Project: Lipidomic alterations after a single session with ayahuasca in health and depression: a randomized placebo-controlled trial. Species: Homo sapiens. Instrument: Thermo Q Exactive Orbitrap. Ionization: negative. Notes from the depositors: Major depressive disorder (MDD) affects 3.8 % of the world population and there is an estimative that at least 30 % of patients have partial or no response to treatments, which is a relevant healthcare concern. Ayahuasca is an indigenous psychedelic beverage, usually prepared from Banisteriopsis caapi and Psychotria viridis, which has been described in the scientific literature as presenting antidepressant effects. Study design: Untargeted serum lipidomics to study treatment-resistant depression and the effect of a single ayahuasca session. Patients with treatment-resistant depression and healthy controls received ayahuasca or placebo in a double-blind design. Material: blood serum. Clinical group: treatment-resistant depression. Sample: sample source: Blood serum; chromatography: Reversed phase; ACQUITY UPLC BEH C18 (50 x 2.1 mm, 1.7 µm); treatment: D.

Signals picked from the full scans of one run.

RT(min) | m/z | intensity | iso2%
11.06 | 694.6361 | 4.8e5 | -
11.06 | 651.2464 | 3.2e5 | -
11.06 | 417.3223 | 3.0e5 | -
11.06 | 194.9885 | 2.7e5 | -
11.06 | 327.1451 | 2.3e5 | -
11.06 | 433.2447 | 2.2e5 | -
11.07 | 351.2517 | 3.2e5 | -
11.07 | 429.2498 | 2.9e5 | -
11.07 | 325.2384 | 2.3e5 | -
11.08 | 464.0156 | 3.7e5 | -
11.08 | 475.2545 | 3.3e5 | -
11.08 | 837.5589 | 3.3e5 | -
11.08 | 257.0520 | 3.2e5 | -
11.08 | 411.3482 | 2.9e5 | -
11.09 | 881.6214 | 4.8e5 | -
11.09 | 714.5079 | 4.0e5 | -
11.09 | 536.5494 | 3.8e5 | -
11.09 | 834.5456 | 3.7e5 | -
11.09 | 931.5139 | 3.6e5 | -
11.09 | 381.2623 | 2.9e5 | -
11.09 | 371.1709 | 2.8e5 | -
11.09 | 829.8028 | 2.4e5 | -
11.10 | 708.6520 | 5.1e5 | -
11.10 | 1006.5826 | 4.5e5 | -
11.10 | 889.5126 | 4.4e5 | -
11.10 | 853.5366 | 3.5e5 | -
11.10 | 1067.5510 | 3.2e5 | -
11.10 | 276.9587 | 2.9e5 | -
11.10 | 1005.5541 | 2.9e5 | -
11.10 | 319.1400 | 2.2e5 | -
11.13 | 776.5762 | 5.5e5 | -
11.13 | 937.5954 | 4.0e5 | -
11.13 | 876.5754 | 3.1e5 | -
11.13 | 503.2863 | 2.5e5 | -
11.14 | 702.5969 | 4.1e5 | -
11.14 | 1066.5480 | 3.3e5 | -
11.14 | 229.1443 | 2.8e5 | -
11.14 | 475.1750 | 2.5e5 | -
11.15 | 920.5706 | 4.0e5 | -
11.15 | 1004.6090 | 3.7e5 | -
11.15 | 227.1289 | 3.7e5 | -
11.15 | 988.5692 | 3.4e5 | -
11.15 | 603.2516 | 3.4e5 | -
11.15 | 168.9141 | 3.1e5 | -
11.15 | 661.5500 | 2.1e5 | -
11.16 | 285.2706 | 2.8e5 | -
11.17 | 760.7635 | 5.3e5 | -
11.17 | 300.0807 | 3.8e5 | -
11.17 | 949.5694 | 3.6e5 | -
11.17 | 999.8629 | 2.1e5 | -
11.18 | 1003.5528 | 5.7e5 | -
11.18 | 919.5678 | 4.3e5 | -
11.18 | 227.1654 | 3.1e5 | -
11.18 | 489.2709 | 3.1e5 | -
11.18 | 297.0081 | 2.8e5 | -
11.18 | 465.9866 | 2.6e5 | -
11.20 | 875.5715 | 5.9e5 | -
11.20 | 839.5745 | 5.0e5 | -
11.20 | 1003.6063 | 4.7e5 | -
11.20 | 800.5562 | 4.0e5 | -
11.20 | 141.0111 | 3.9e5 | -
11.20 | 389.2182 | 3.7e5 | -
11.20 | 303.1450 | 3.3e5 | -
11.20 | 1008.5839 | 3.0e5 | -
11.20 | 989.5738 | 3.0e5 | -
11.20 | 333.1917 | 2.6e5 | -
11.20 | 422.3028 | 2.4e5 | -
11.20 | 102.8503 | 2.2e5 | -
11.21 | 507.5147 | 3.7e5 | -
11.21 | 475.2548 | 3.4e5 | -
11.21 | 371.2076 | 3.3e5 | -
11.22 | 362.9818 | 3.8e5 | -
11.22 | 802.8106 | 3.7e5 | -
11.22 | 882.6237 | 3.4e5 | -
11.22 | 287.1867 | 2.8e5 | -
11.22 | 192.1394 | 2.6e5 | -
11.22 | 194.9886 | 2.6e5 | -
11.22 | 129.0194 | 2.5e5 | -
11.22 | 338.2395 | 2.5e5 | -
11.22 | 216.9179 | 2.4e5 | -
11.23 | 469.0293 | 5.1e5 | -
11.23 | 1076.5938 | 4.5e5 | -
11.23 | 982.5623 | 4.1e5 | -
11.23 | 1075.5923 | 3.6e5 | -
11.23 | 764.5994 | 3.5e5 | -
11.24 | 248.0800 | 3.5e5 | -
11.24 | 125.0431 | 3.2e5 | -
11.24 | 311.2592 | 2.8e5 | -
11.24 | 165.0669 | 2.5e5 | -
11.26 | 747.5825 | 5.6e5 | -
11.26 | 850.6326 | 4.8e5 | -
11.26 | 399.2030 | 2.6e5 | -
11.26 | 389.2903 | 2.2e5 | -
11.27 | 999.8642 | 4.2e5 | -
11.27 | 141.0112 | 3.8e5 | -
11.27 | 971.8328 | 3.8e5 | -
11.27 | 835.6156 | 3.8e5 | -
11.27 | 981.6042 | 3.7e5 | -
11.27 | 1112.5689 | 3.6e5 | -
11.27 | 280.9789 | 3.5e5 | -
11.27 | 408.1904 | 3.1e5 | -
11.27 | 170.9112 | 2.9e5 | -
11.27 | 718.5906 | 2.9e5 | -
11.27 | 245.1393 | 2.8e5 | -
11.27 | 377.9669 | 2.7e5 | -
11.27 | 501.3072 | 2.0e5 | -
11.28 | 276.9588 | 3.8e5 | -
11.28 | 412.8957 | 3.5e5 | -
11.28 | 977.9211 | 3.4e5 | -
11.28 | 447.2712 | 3.4e5 | -
11.28 | 859.6172 | 3.3e5 | -
11.28 | 358.9618 | 3.3e5 | -
11.28 | 429.2132 | 3.1e5 | -
11.28 | 379.1975 | 3.1e5 | -
11.28 | 269.1394 | 2.6e5 | -
11.28 | 361.0422 | 2.4e5 | -
11.28 | 911.6130 | 2.2e5 | -
11.28 | 418.9135 | 2.2e5 | -
11.28 | 313.1747 | 2.0e5 | -
11.29 | 479.4835 | 4.5e5 | -
11.29 | 898.6116 | 4.4e5 | -
11.29 | 621.0015 | 3.1e5 | -
11.30 | 699.6150 | 5.4e5 | -
11.30 | 843.5931 | 3.5e5 | -
11.30 | 972.8353 | 3.5e5 | -
11.30 | 102.8509 | 2.6e5 | -
11.30 | 285.1708 | 2.5e5 | -
11.32 | 905.5851 | 5.3e5 | -
11.32 | 1111.5680 | 3.6e5 | -
11.33 | 801.5523 | 4.4e5 | -
11.33 | 1000.8668 | 4.2e5 | -
11.33 | 419.2282 | 3.3e5 | -
11.33 | 198.9756 | 2.8e5 | -
11.33 | 294.1795 | 2.7e5 | -
11.33 | 306.0265 | 2.4e5 | -
11.34 | 756.5681 | 5.0e5 | -
11.34 | 297.1348 | 2.7e5 | -
11.34 | 203.9999 | 2.6e5 | -
11.34 | 101.0608 | 2.1e5 | -
11.36 | 168.9141 | 3.3e5 | -
11.36 | 234.9757 | 3.0e5 | -
11.36 | 416.9758 | 2.9e5 | -
11.36 | 144.1110 | 2.2e5 | -
11.36 | 216.9176 | 1.7e5 | -
11.37 | 217.0140 | 4.0e5 | -
11.37 | 203.9827 | 3.4e5 | -
11.37 | 409.4051 | 2.8e5 | -
11.37 | 135.0452 | 2.5e5 | -
11.39 | 748.5289 | 3.6e5 | -
11.39 | 287.0445 | 2.7e5 | -
11.39 | 150.0018 | 2.3e5 | -
11.40 | 167.9317 | 2.9e5 | -
11.40 | 194.9887 | 2.7e5 | -
11.40 | 419.2400 | 2.6e5 | -
11.40 | 457.9990 | 2.2e5 | -
11.40 | 450.1981 | 2.0e5 | -
11.41 | 521.5304 | 4.1e5 | -
11.41 | 227.0535 | 2.0e5 | -
11.42 | 406.2885 | 3.1e5 | -
11.42 | 425.3276 | 3.1e5 | -
11.42 | 433.2443 | 2.7e5 | -
11.42 | 489.2483 | 2.4e5 | -
11.42 | 253.1074 | 2.3e5 | -
11.44 | 885.9015 | 4.1e5 | -
11.44 | 489.1910 | 3.0e5 | -
11.44 | 139.0764 | 2.6e5 | -
11.44 | 126.9050 | 2.2e5 | -
11.45 | 394.2709 | 3.4e5 | -
11.45 | 355.0107 | 2.8e5 | -
11.45 | 369.1916 | 2.6e5 | -
11.45 | 343.1399 | 2.6e5 | -
11.45 | 347.2077 | 2.4e5 | -
11.45 | 396.1463 | 2.4e5 | -
11.45 | 465.2732 | 1.6e5 | -
11.46 | 202.0293 | 3.9e5 | -
11.46 | 700.6177 | 3.3e5 | -
11.46 | 365.2362 | 2.8e5 | -
11.46 | 475.1748 | 2.6e5 | -
11.46 | 477.3248 | 2.6e5 | -
11.46 | 253.1437 | 2.5e5 | -
11.46 | 125.0972 | 2.0e5 | -
11.46 | 441.0182 | 1.9e5 | -
11.47 | 847.6523 | 3.9e5 | -
11.47 | 173.0041 | 3.3e5 | -
11.47 | 704.7373 | 3.2e5 | -
11.47 | 141.0616 | 1.7e5 | -
11.48 | 487.2907 | 3.5e5 | -
11.48 | 644.5581 | 2.4e5 | -
11.48 | 213.0768 | 2.1e5 | -
11.49 | 359.2438 | 3.1e5 | -
11.49 | 467.3742 | 2.3e5 | -
11.49 | 297.0080 | 1.8e5 | -
11.51 | 927.9484 | 3.0e5 | -
11.51 | 321.1555 | 2.6e5 | -
11.51 | 432.9507 | 2.4e5 | -
11.51 | 170.9113 | 2.2e5 | -
11.51 | 267.2330 | 2.0e5 | -
11.51 | 231.1238 | 2.0e5 | -
11.52 | 717.7495 | 5.8e5 | -
11.52 | 241.0713 | 2.9e5 | -
11.52 | 465.9870 | 2.6e5 | -
11.52 | 357.1559 | 2.4e5 | -
11.52 | 306.0267 | 2.1e5 | -
11.52 | 494.2243 | 2.0e5 | -
11.52 | 311.1271 | 1.9e5 | -
11.53 | 141.0224 | 3.0e5 | -
11.53 | 198.1136 | 2.3e5 | -
11.53 | 377.0582 | 1.8e5 | -
11.54 | 353.1735 | 2.8e5 | -
11.54 | 591.5723 | 2.2e5 | -
11.55 | 350.9477 | 3.4e5 | -
11.55 | 204.0000 | 2.8e5 | -
11.55 | 352.2127 | 2.3e5 | -
11.55 | 209.0672 | 2.2e5 | -
11.55 | 431.1921 | 2.0e5 | -
11.55 | 415.2701 | 1.9e5 | -
11.56 | 309.1111 | 2.7e5 | -
11.56 | 214.1532 | 2.6e5 | -
11.56 | 476.9830 | 2.3e5 | -
11.56 | 341.2232 | 1.9e5 | -
11.58 | 217.0138 | 3.6e5 | -
11.58 | 171.0663 | 2.6e5 | -
11.58 | 340.2937 | 2.3e5 | -
11.58 | 267.1238 | 2.3e5 | -
11.58 | 255.1605 | 2.1e5 | -
11.59 | 131.0713 | 2.0e5 | -
11.59 | 443.2286 | 2.0e5 | -
11.60 | 745.7802 | 5.5e5 | -
11.60 | 141.0226 | 3.1e5 | -
11.60 | 137.0608 | 2.4e5 | -
11.60 | 353.3058 | 2.0e5 | -
11.60 | 427.2335 | 1.8e5 | -
11.61 | 759.7958 | 5.0e5 | -
11.61 | 465.4674 | 2.3e5 | -
11.61 | 187.0099 | 2.3e5 | -
11.61 | 406.2882 | 2.2e5 | -
11.63 | 1089.8265 | 4.9e5 | -
11.63 | 669.2960 | 3.9e5 | -
11.63 | 369.1279 | 3.5e5 | -
11.63 | 491.2483 | 3.2e5 | -
11.63 | 577.5925 | 3.0e5 | -
11.63 | 536.2717 | 2.8e5 | -
11.63 | 537.4884 | 2.8e5 | -
11.63 | 329.1970 | 2.8e5 | -
11.63 | 198.9756 | 2.8e5 | -
11.63 | 467.3740 | 2.8e5 | -
11.63 | 423.4207 | 2.7e5 | -
11.63 | 591.6083 | 2.4e5 | -
11.64 | 425.3637 | 3.4e5 | -
11.64 | 479.3229 | 3.2e5 | -
11.64 | 295.0955 | 2.5e5 | -
11.64 | 291.1450 | 2.2e5 | -
11.64 | 520.9706 | 2.2e5 | -
11.64 | 301.0106 | 1.8e5 | -
11.65 | 419.2651 | 3.6e5 | -
11.65 | 385.2233 | 2.8e5 | -
11.65 | 355.2127 | 2.4e5 | -
11.65 | 369.2644 | 2.3e5 | -
11.65 | 233.1030 | 2.2e5 | -
11.65 | 335.1268 | 2.2e5 | -
11.65 | 227.0535 | 2.0e5 | -
11.66 | 787.8273 | 5.1e5 | -
11.66 | 457.2807 | 4.0e5 | -
11.66 | 509.3533 | 3.4e5 | -
11.66 | 269.1394 | 3.4e5 | -
11.66 | 465.9867 | 3.1e5 | -
11.66 | 619.2990 | 2.8e5 | -
11.66 | 377.9667 | 2.5e5 | -
11.66 | 118.9183 | 2.4e5 | -
11.66 | 485.2758 | 2.0e5 | -
11.67 | 377.2182 | 3.0e5 | -
11.67 | 311.1499 | 2.9e5 | -
11.67 | 439.3795 | 2.6e5 | -
11.68 | 801.8433 | 5.0e5 | -
11.68 | 475.1747 | 3.4e5 | -
11.68 | 351.2519 | 2.9e5 | -
11.68 | 261.1345 | 2.9e5 | -
11.68 | 282.2521 | 2.9e5 | -
11.68 | 279.1635 | 2.8e5 | -
11.68 | 1163.8933 | 2.7e5 | -
11.68 | 436.1825 | 2.7e5 | -
11.68 | 149.0607 | 2.6e5 | -
11.68 | 475.2909 | 2.4e5 | -
11.68 | 438.1978 | 2.3e5 | -
11.68 | 484.3120 | 1.8e5 | -
11.70 | 422.3019 | 4.1e5 | -
11.70 | 459.3272 | 3.9e5 | -
11.70 | 159.1026 | 2.9e5 | -
11.70 | 110.9758 | 2.5e5 | -
11.70 | 353.1734 | 2.0e5 | -
11.71 | 684.5976 | 5.0e5 | -
11.71 | 419.2282 | 4.8e5 | -
11.71 | 303.1814 | 4.6e5 | -
11.71 | 347.1712 | 4.2e5 | -
11.71 | 417.2494 | 3.9e5 | -
11.71 | 689.5572 | 3.2e5 | -
11.71 | 257.2396 | 2.7e5 | -
11.71 | 427.3063 | 2.3e5 | -
11.72 | 371.1711 | 4.4e5 | -
11.72 | 301.2020 | 4.2e5 | -
11.72 | 379.1976 | 3.7e5 | -
11.72 | 829.8744 | 3.4e5 | -
11.72 | 501.2704 | 2.9e5 | -
11.72 | 349.1422 | 2.9e5 | -
11.72 | 274.9716 | 2.2e5 | -
11.72 | 297.1705 | 2.1e5 | -
11.72 | 483.1734 | 2.0e5 | -
11.73 | 461.2758 | 3.6e5 | -
11.73 | 545.3328 | 3.4e5 | -
11.73 | 299.1133 | 2.5e5 | -
11.73 | 619.6393 | 2.3e5 | -
11.74 | 790.5391 | 5.2e5 | -
11.74 | 429.2127 | 4.6e5 | -
11.74 | 387.1661 | 3.8e5 | -
11.74 | 382.3408 | 2.9e5 | -
11.74 | 320.1097 | 2.0e5 | -
11.76 | 453.3950 | 4.0e5 | -
11.76 | 261.1707 | 2.4e5 | -
11.76 | 429.2857 | 2.1e5 | -
11.76 | 633.6551 | 2.1e5 | -
11.77 | 843.8898 | 3.3e5 | -
11.77 | 355.1761 | 3.2e5 | -
11.77 | 211.0976 | 2.5e5 | -
11.78 | 341.2333 | 4.6e5 | -
11.78 | 549.5251 | 4.0e5 | -
11.78 | 418.2154 | 3.4e5 | -
11.78 | 359.2439 | 3.0e5 | -
11.79 | 399.2026 | 3.6e5 | -
11.79 | 341.1602 | 3.1e5 | -
11.79 | 283.1184 | 2.6e5 | -
11.80 | 178.1237 | 3.4e5 | -
11.80 | 383.3166 | 2.9e5 | -
11.80 | 267.1239 | 2.6e5 | -
11.80 | 419.2398 | 2.3e5 | -
11.82 | 257.1761 | 3.2e5 | -
11.82 | 509.2521 | 2.8e5 | -
11.82 | 317.1241 | 2.2e5 | -
11.82 | 214.1896 | 2.0e5 | -
11.83 | 125.0431 | 3.0e5 | -
11.83 | 439.3793 | 2.7e5 | -
11.83 | 537.4881 | 2.5e5 | -
11.83 | 397.2239 | 2.5e5 | -
11.83 | 231.1237 | 2.2e5 | -
11.83 | 194.9888 | 2.2e5 | -
11.84 | 473.2805 | 5.2e5 | -
11.84 | 363.2027 | 4.8e5 | -
11.84 | 287.1865 | 4.5e5 | -
11.84 | 192.1394 | 3.7e5 | -
11.84 | 203.9826 | 2.8e5 | -
11.84 | 351.1215 | 2.7e5 | -
11.84 | 413.3271 | 2.2e5 | -
11.85 | 401.2545 | 4.4e5 | -
11.85 | 371.2802 | 2.5e5 | -
11.85 | 791.5414 | 2.5e5 | -
11.85 | 352.2130 | 2.5e5 | -
11.85 | 245.1759 | 2.5e5 | -
11.85 | 325.1658 | 2.4e5 | -
11.85 | 415.2700 | 2.4e5 | -
11.85 | 149.0607 | 2.1e5 | -
11.85 | 156.9810 | 1.9e5 | -
11.85 | 377.1821 | 1.9e5 | -
11.86 | 503.2859 | 5.3e5 | -
11.86 | 361.1870 | 4.9e5 | -
11.86 | 415.1972 | 4.7e5 | -
11.86 | 355.2125 | 2.6e5 | -
11.86 | 465.4675 | 2.5e5 | -
11.86 | 314.1685 | 2.5e5 | -
11.86 | 489.2329 | 2.5e5 | -
11.86 | 489.1912 | 2.4e5 | -
11.88 | 157.0869 | 5.5e5 | -
11.88 | 323.2207 | 4.5e5 | -
11.88 | 405.2129 | 4.5e5 | -
11.88 | 399.2387 | 4.4e5 | -
11.88 | 229.1808 | 3.5e5 | -
11.88 | 385.2595 | 3.4e5 | -
11.88 | 171.0663 | 2.6e5 | -
11.89 | 357.2283 | 3.5e5 | -
11.89 | 668.6024 | 3.4e5 | -
11.89 | 125.0971 | 3.2e5 | -
11.89 | 253.1435 | 3.1e5 | -
11.89 | 347.2076 | 2.9e5 | -
11.89 | 475.1748 | 2.9e5 | -
11.89 | 282.2520 | 2.8e5 | -
11.89 | 126.9050 | 2.7e5 | -
11.89 | 517.2647 | 2.7e5 | -
11.89 | 387.2388 | 2.7e5 | -
11.89 | 452.2139 | 2.6e5 | -
11.89 | 575.3431 | 2.2e5 | -
11.90 | 343.1762 | 5.9e5 | -
11.90 | 151.0400 | 3.8e5 | -
11.90 | 257.2396 | 3.2e5 | -
11.90 | 283.2281 | 3.2e5 | -
11.90 | 365.2361 | 3.0e5 | -
11.90 | 621.0009 | 2.8e5 | -
11.90 | 477.2340 | 2.3e5 | -
11.90 | 552.2660 | 2.3e5 | -
11.90 | 203.0926 | 1.9e5 | -
11.91 | 113.0609 | 5.6e5 | -
11.91 | 371.2075 | 4.6e5 | -
11.91 | 155.1077 | 4.5e5 | -
